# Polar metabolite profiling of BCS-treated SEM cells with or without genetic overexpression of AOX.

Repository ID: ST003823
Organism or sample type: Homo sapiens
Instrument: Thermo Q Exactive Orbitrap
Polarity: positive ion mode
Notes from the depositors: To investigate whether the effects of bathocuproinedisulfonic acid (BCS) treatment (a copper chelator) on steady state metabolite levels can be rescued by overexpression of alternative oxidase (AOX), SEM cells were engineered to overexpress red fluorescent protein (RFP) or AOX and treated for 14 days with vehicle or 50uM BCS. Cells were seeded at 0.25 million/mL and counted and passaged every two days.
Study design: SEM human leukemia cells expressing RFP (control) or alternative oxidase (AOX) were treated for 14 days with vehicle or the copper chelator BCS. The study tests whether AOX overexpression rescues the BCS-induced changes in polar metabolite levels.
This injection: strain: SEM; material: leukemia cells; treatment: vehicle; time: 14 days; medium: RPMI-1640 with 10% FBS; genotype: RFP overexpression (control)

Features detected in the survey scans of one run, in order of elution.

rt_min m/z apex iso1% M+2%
19.82 135.101 6.5e5 - -
19.82 239.138 2.3e5 - -
19.82 163.132 2.0e5 - -
19.82 226.180 1.4e5 - -
19.82 331.000 1.1e5 - -
19.82 79.021 7.8e4 - -
19.82 117.091 7.4e4 - -
19.82 191.127 6.3e4 - -
19.82 287.220 5.4e4 - -
19.82 115.094 5.4e4 - -
19.82 107.070 5.0e4 - -
19.82 86.060 5.0e4 - -
19.82 177.148 4.9e4 - -
19.82 155.990 4.3e4 - -
19.82 169.085 4.2e4 - -
19.84 274.910 5.6e5 - -
19.84 340.880 2.7e5 - -
19.84 380.872 2.1e5 - -
19.84 154.044 1.1e5 - -
19.84 104.070 9.3e4 - -
19.84 402.880 8.0e4 - -
19.84 304.247 7.9e4 - -
19.84 218.948 7.2e4 - -
19.84 214.090 6.1e4 - -
19.84 194.084 4.3e4 - -
19.84 148.096 4.2e4 - -
19.87 139.123 5.4e5 - -
19.87 111.091 3.3e5 8 -
19.87 125.107 1.6e5 - -
19.87 184.180 1.3e5 - -
19.87 141.138 1.1e5 - -
19.87 212.212 8.6e4 - -
19.87 100.112 8.6e4 - -
19.87 186.944 7.9e4 - -
19.87 186.196 5.9e4 - -
19.87 226.936 5.5e4 - -
19.90 88.075 4.0e5 - -
19.92 233.967 5.1e4 - -
19.92 452.879 4.1e4 - -
19.95 123.040 1.8e5 - -
19.95 198.000 7.8e4 - -
19.95 120.023 5.8e4 - -
19.95 362.896 5.6e4 - -
19.95 438.838 4.8e4 - -
19.97 143.039 2.3e5 - -
19.97 374.901 1.6e5 - -
19.97 197.016 1.3e5 - -
19.97 130.050 8.4e4 - -
19.97 375.935 5.1e4 - -
19.97 274.943 4.6e4 - -
19.97 190.107 4.4e4 - -
28.07 1000.781 4.3e4 85 -
